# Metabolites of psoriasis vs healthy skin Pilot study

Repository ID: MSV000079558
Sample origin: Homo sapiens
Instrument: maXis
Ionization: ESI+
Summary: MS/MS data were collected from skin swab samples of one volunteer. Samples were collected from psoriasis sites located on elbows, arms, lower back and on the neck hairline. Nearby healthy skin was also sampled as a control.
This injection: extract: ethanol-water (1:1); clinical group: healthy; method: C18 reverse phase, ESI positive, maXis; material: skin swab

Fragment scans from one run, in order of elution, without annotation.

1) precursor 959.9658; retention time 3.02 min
	235.126 19%
	260.956 15%
	337.110 22%
	338.104 30%
	348.012 21%
	532.776 26%
	577.059 17%
	612.830 16%
	660.857 19%
	703.121 19%
	797.020 15%
	812.976 27%
	862.284 21%
	870.886 24%
	875.656 17%
	880.369 15%
	901.917 15%
	918.566 24%
	931.323 37%
	957.949 19%
	958.011 14%
	959.968 100%

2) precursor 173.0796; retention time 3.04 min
	138.096 41%
	149.945 42%
	150.016 46%
	155.108 41%
	173.078 100%

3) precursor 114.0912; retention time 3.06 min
	79.303 39%
	114.091 100%

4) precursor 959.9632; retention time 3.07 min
	90.975 48%
	127.963 19%
	288.149 23%
	366.132 26%
	393.014 27%
	416.862 36%
	616.729 25%
	663.440 19%
	668.904 30%
	703.659 25%
	726.881 16%
	740.905 27%
	808.210 44%
	822.589 16%
	824.443 25%
	826.213 18%
	851.135 25%
	854.857 28%
	885.792 21%
	910.810 21%
	957.982 21%
	959.967 100%

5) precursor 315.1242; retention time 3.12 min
	117.966 46%
	125.032 44%
	140.067 30%
	143.095 18%
	149.057 100%
	165.073 33%
	167.038 42%
	169.071 5%
	181.085 23%
	199.084 26%
	218.962 26%
	240.099 28%
	251.124 32%
	274.938 52%
	279.153 29%
	279.236 47%
	281.233 41%
	304.044 60%

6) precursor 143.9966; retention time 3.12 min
	84.959 100%
	122.023 54%
	125.982 59%
	143.998 45%

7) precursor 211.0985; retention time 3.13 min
	105.034 35%
	107.930 8%
	144.000 36%
	149.061 36%
	167.081 31%
	174.995 45%
	175.092 40%
	177.108 31%
	195.120 100%
	207.139 39%

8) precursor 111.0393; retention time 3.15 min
	87.004 100%
	96.009 86%
	96.023 46%
	97.009 14%
	99.013 73%
	100.030 51%
	108.019 48%

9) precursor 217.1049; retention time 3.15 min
	123.079 25%
	124.067 45%
	125.094 41%
	173.093 13%
	174.958 33%
	194.103 55%
	195.049 41%
	200.180 58%
	217.104 100%

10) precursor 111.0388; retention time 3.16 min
	79.015 46%
	87.002 92%
	88.023 60%
	88.939 15%
	96.007 80%
	99.014 47%
	102.032 100%
	103.010 47%

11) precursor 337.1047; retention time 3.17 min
	184.091 27%
	202.105 29%
	249.106 27%
	271.052 11%
	317.224 29%
	335.259 27%
	337.107 100%

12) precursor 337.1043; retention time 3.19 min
	97.074 21%
	121.067 17%
	131.074 24%
	151.094 35%
	235.165 18%
	261.049 36%
	275.162 18%
	279.150 29%
	280.890 25%
	295.905 24%
	301.105 20%
	312.006 24%
	318.894 23%
	331.046 32%
	333.147 17%
	333.964 5%
	335.113 20%
	337.104 100%

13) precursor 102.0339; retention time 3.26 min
	78.928 40%
	79.018 100%
	88.023 94%
	97.028 95%

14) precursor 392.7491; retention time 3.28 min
	89.063 71%
	113.056 40%
	133.084 100%
	149.024 61%
	197.042 41%
	202.103 34%
	237.151 70%
	266.051 39%
	287.054 17%
	315.291 16%
	323.115 33%
	323.208 15%
	336.884 41%
	345.232 41%
	354.978 37%
	384.228 62%
	384.267 19%
	385.226 9%
	391.215 58%

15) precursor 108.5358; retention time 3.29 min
	87.005 100%
	96.005 77%
	99.015 70%

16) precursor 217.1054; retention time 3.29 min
	105.038 39%
	133.929 18%
	155.106 39%
	156.152 20%
	166.111 3%
	195.002 15%
	197.955 26%
	217.102 100%

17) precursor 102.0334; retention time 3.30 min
	79.018 43%
	84.958 23%
	88.024 100%
	92.046 28%
	93.961 11%
	97.028 49%
	97.066 19%
	100.030 42%

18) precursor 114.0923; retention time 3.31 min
	78.997 52%
	91.541 52%
	91.730 27%
	101.611 6%
	114.091 100%

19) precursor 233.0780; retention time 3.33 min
	135.075 47%
	154.970 53%
	173.093 44%
	189.186 31%
	193.027 44%
	193.091 13%
	210.956 42%
	227.957 28%
	233.076 100%

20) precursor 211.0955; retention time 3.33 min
	105.032 100%
	135.075 25%
	147.115 31%
	149.060 41%
	175.100 39%
	176.059 35%
	194.946 46%
	194.980 24%
	195.125 45%
	197.050 25%

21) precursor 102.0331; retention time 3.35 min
	79.020 86%
	84.961 100%
	88.022 69%
	97.028 91%
	99.060 49%

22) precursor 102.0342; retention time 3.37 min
	88.022 100%
	97.030 63%
	97.121 5%

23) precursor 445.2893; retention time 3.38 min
	89.057 39%
	133.085 62%
	142.074 37%
	155.106 51%
	177.115 35%
	185.114 38%
	199.124 50%
	217.130 40%
	239.154 45%
	244.975 34%
	254.139 48%
	266.162 34%
	283.143 45%
	324.227 32%
	358.970 32%
	406.757 38%
	409.041 31%
	428.253 62%
	428.757 37%
	437.270 100%
	439.764 43%
	445.288 31%

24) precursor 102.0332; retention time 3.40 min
	79.015 66%
	88.022 55%
	97.029 100%
	99.529 58%

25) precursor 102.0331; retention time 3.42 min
	84.961 34%
	88.022 48%
	97.029 75%
	100.034 44%
	100.139 22%
	102.032 100%

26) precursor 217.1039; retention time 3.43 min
	98.975 27%
	119.089 19%
	170.005 18%
	181.087 31%
	183.097 29%
	199.123 18%
	204.054 21%
	217.105 100%

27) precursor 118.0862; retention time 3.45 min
	99.044 28%
	118.085 100%

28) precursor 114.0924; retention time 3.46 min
	97.033 24%
	111.535 21%
	114.093 100%

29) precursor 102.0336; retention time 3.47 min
	79.018 65%
	82.024 58%
	88.023 100%
	97.030 62%
	100.032 56%

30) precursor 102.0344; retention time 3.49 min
	79.022 12%
	87.017 8%
	88.023 100%
	88.041 13%
	96.050 7%
	97.027 45%
	98.024 11%
	100.030 16%

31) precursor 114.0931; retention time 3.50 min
	111.447 26%
	114.092 100%

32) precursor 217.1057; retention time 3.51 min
	125.963 38%
	134.927 19%
	149.133 21%
	163.857 28%
	183.100 22%
	195.046 40%
	200.988 32%
	204.077 31%
	217.102 100%

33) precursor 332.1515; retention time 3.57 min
	83.048 25%
	144.079 25%
	147.125 29%
	149.060 100%
	150.062 29%
	151.026 17%
	232.830 29%
	270.980 5%
	271.124 23%
	293.039 23%
	298.994 15%
	311.918 29%
	316.160 18%
	317.260 20%

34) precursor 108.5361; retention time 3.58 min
	86.007 84%
	87.011 64%
	96.009 82%
	98.014 100%
	99.017 91%

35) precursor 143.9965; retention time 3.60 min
	84.962 24%
	88.023 15%
	100.032 100%
	107.083 24%
	111.040 32%
	113.035 31%
	114.898 6%

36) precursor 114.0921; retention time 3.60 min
	79.089 51%
	114.091 100%

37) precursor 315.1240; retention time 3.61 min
	81.078 41%
	149.059 100%
	150.070 25%
	161.009 25%
	235.132 34%
	255.129 28%
	296.128 17%
	296.898 25%

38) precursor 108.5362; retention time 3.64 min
	87.004 59%
	88.021 52%
	98.510 100%

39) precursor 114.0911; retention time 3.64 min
	98.922 48%
	114.091 100%

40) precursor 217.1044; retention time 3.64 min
	151.938 27%
	152.017 24%
	169.943 9%
	183.105 20%
	193.080 21%
	198.978 30%
	213.894 32%
	217.106 100%

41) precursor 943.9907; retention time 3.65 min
	240.910 23%
	337.121 13%
	387.027 20%
	471.206 15%
	512.121 37%
	554.917 18%
	601.198 17%
	616.122 21%
	638.788 14%
	671.117 18%
	672.446 23%
	678.000 13%
	733.925 25%
	739.828 15%
	749.931 16%
	772.367 14%
	809.103 13%
	833.854 23%
	841.864 17%
	853.689 15%
	873.857 21%
	943.988 100%

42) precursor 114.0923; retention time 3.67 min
	94.044 63%
	114.091 100%

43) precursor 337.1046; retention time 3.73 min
	83.052 15%
	168.856 19%
	202.113 16%
	207.064 15%
	236.882 13%
	238.871 18%
	264.973 16%
	289.240 23%
	321.869 17%
	321.933 15%
	337.105 100%

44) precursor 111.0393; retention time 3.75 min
	79.015 50%
	87.003 59%
	88.026 51%
	96.011 100%
	97.025 52%
	99.013 56%
	106.030 51%

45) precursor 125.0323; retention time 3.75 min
	84.970 24%
	93.014 63%
	125.030 100%

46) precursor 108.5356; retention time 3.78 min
	80.658 19%
	87.005 22%
	90.062 23%
	97.509 15%
	98.512 100%

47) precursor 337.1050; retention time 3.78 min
	101.061 38%
	113.094 8%
	175.087 30%
	194.980 20%
	208.813 33%
	278.997 36%
	291.117 13%
	291.140 19%
	300.037 23%
	312.762 32%
	315.072 38%
	316.029 13%
	337.104 100%

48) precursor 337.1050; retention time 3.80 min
	111.867 14%
	165.111 19%
	183.986 2%
	204.108 2%
	207.001 9%
	219.097 12%
	229.120 12%
	236.983 10%
	263.003 12%
	277.138 10%
	299.087 8%
	335.190 12%
	337.107 100%

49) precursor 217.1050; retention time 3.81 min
	113.986 22%
	140.993 31%
	196.785 32%
	205.013 33%
	212.049 34%
	217.104 100%

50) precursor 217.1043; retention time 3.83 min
	99.048 37%
	105.038 39%
	107.963 42%
	125.096 46%
	127.074 41%
	163.074 25%
	194.949 26%
	217.105 100%

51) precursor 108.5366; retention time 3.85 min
	87.003 100%
	90.947 67%
	98.967 21%

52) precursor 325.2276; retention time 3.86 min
	80.070 44%
	140.041 61%
	212.017 21%
	220.908 45%
	233.170 67%
	261.065 34%
	286.084 24%
	290.181 31%
	293.904 25%
	301.088 37%
	303.029 11%
	307.154 47%
	307.182 57%
	309.161 32%
	325.229 100%

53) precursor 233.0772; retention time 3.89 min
	141.092 31%
	199.140 36%
	199.163 14%
	203.079 31%
	215.198 25%
	217.106 46%
	217.784 11%
	233.077 100%

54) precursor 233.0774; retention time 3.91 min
	107.085 68%
	113.984 58%
	169.948 22%
	186.119 100%
	197.204 75%

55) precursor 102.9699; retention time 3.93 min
	88.021 100%
	95.861 25%
	97.027 39%
	100.034 52%

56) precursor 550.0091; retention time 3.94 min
	104.040 30%
	129.083 40%
	131.066 45%
	133.086 100%
	146.095 44%
	221.144 67%
	228.028 35%
	249.118 50%
	270.927 36%
	281.163 39%
	286.898 39%
	289.940 34%
	309.182 38%
	316.693 46%
	319.935 31%
	359.237 31%
	380.934 30%
	519.005 36%
	525.956 36%
	526.494 32%
	527.494 44%
	540.517 40%

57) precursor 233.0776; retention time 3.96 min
	137.093 31%
	202.105 8%
	233.080 100%

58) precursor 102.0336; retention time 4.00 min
	79.020 51%
	88.024 100%
	97.029 39%
	100.034 50%

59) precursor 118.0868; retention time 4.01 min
	97.007 13%
	100.030 16%
	118.088 100%

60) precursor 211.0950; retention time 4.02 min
	105.043 24%
	130.104 5%
	149.060 50%
	168.944 34%
	188.020 48%
	188.994 29%
	192.994 33%
	194.982 43%
	195.124 100%
	199.101 45%
	211.091 32%

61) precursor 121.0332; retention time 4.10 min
	79.018 100%
	84.959 34%
	84.978 25%
	88.023 95%
	90.007 41%
	91.996 46%
	97.028 53%
	102.032 59%
	102.966 47%
	105.073 61%
	106.034 54%
	108.905 25%
	111.034 23%

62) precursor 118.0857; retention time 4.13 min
	99.946 15%
	107.518 20%
	118.086 100%

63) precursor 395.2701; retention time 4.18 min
	118.086 100%
	216.925 20%
	238.064 9%
	265.037 17%
	278.192 29%
	280.210 15%
	293.983 18%
	300.925 18%
	311.167 13%
	325.230 17%
	345.225 11%
	354.042 13%
	363.277 12%
	365.193 12%
	393.353 9%
